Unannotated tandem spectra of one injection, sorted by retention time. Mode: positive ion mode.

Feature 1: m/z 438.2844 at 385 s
135.056 : 69;
170.970 : 50;
216.846 : 40;
219.097 : 44;
311.192 : 71;
325.157 : 41;
327.156 : 54;
329.182 : 43;
378.046 : 43;
438.291 : 100

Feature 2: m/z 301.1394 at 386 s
118.992 : 9;
121.017 : 13;
123.996 : 8;
155.085 : 9;
187.064 : 11;
189.040 : 9;
240.238 : 9;
285.175 : 16;
299.170 : 10;
301.141 : 100

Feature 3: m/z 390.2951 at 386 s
149.018 : 29;
183.073 : 38;
206.098 : 32;
308.868 : 29;
351.197 : 34;
353.289 : 28;
382.362 : 30;
386.733 : 25;
388.284 : 22;
390.292 : 100

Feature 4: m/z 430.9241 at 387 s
150.019 : 26;
154.092 : 31;
155.085 : 18;
226.954 : 100;
430.927 : 26

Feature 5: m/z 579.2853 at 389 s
143.979 : 13;
172.188 : 17;
176.223 : 15;
189.988 : 15;
216.167 : 15;
301.140 : 100;
302.138 : 12;
303.065 : 12;
504.852 : 13;
577.339 : 12

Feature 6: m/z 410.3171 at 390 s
134.041 : 64;
171.028 : 66;
222.151 : 77;
250.182 : 63;
301.144 : 94;
302.168 : 69;
339.147 : 53;
351.279 : 69;
371.216 : 79;
408.302 : 100

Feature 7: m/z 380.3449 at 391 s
198.960 : 20;
246.753 : 20;
250.176 : 20;
293.366 : 26;
310.869 : 15;
378.232 : 13;
380.348 : 100

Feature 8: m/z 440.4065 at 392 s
101.023 : 18;
142.063 : 21;
158.156 : 20;
158.960 : 21;
252.998 : 22;
283.255 : 20;
284.260 : 15;
309.187 : 17;
337.115 : 27;
440.410 : 100

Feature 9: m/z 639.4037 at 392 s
226.937 : 32;
234.168 : 37;
301.159 : 33;
362.922 : 45;
368.865 : 40;
382.353 : 49;
427.080 : 39;
492.827 : 35;
502.921 : 40;
639.402 : 100

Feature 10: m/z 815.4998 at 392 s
183.100 : 27;
226.949 : 17;
348.271 : 16;
362.892 : 19;
384.809 : 18;
420.174 : 16;
465.209 : 18;
479.249 : 16;
689.067 : 17;
815.503 : 100

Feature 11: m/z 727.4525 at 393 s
226.951 : 19;
230.105 : 21;
343.172 : 23;
359.001 : 19;
532.324 : 20;
534.659 : 21;
563.426 : 20;
655.236 : 20;
661.339 : 25;
727.458 : 100

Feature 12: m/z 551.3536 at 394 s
171.059 : 20;
303.138 : 25;
419.171 : 19;
425.240 : 24;
465.051 : 27;
482.272 : 23;
518.996 : 21;
549.189 : 19;
549.404 : 21;
551.356 : 100

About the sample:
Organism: Homo sapiens
Mass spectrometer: maXis
Preparation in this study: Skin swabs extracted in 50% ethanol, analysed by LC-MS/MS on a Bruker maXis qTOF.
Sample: time: day 2; material: facial skin swab
Dataset: 3D molecular analysis of skin surface Time Course -man-Face. MS/MS Data
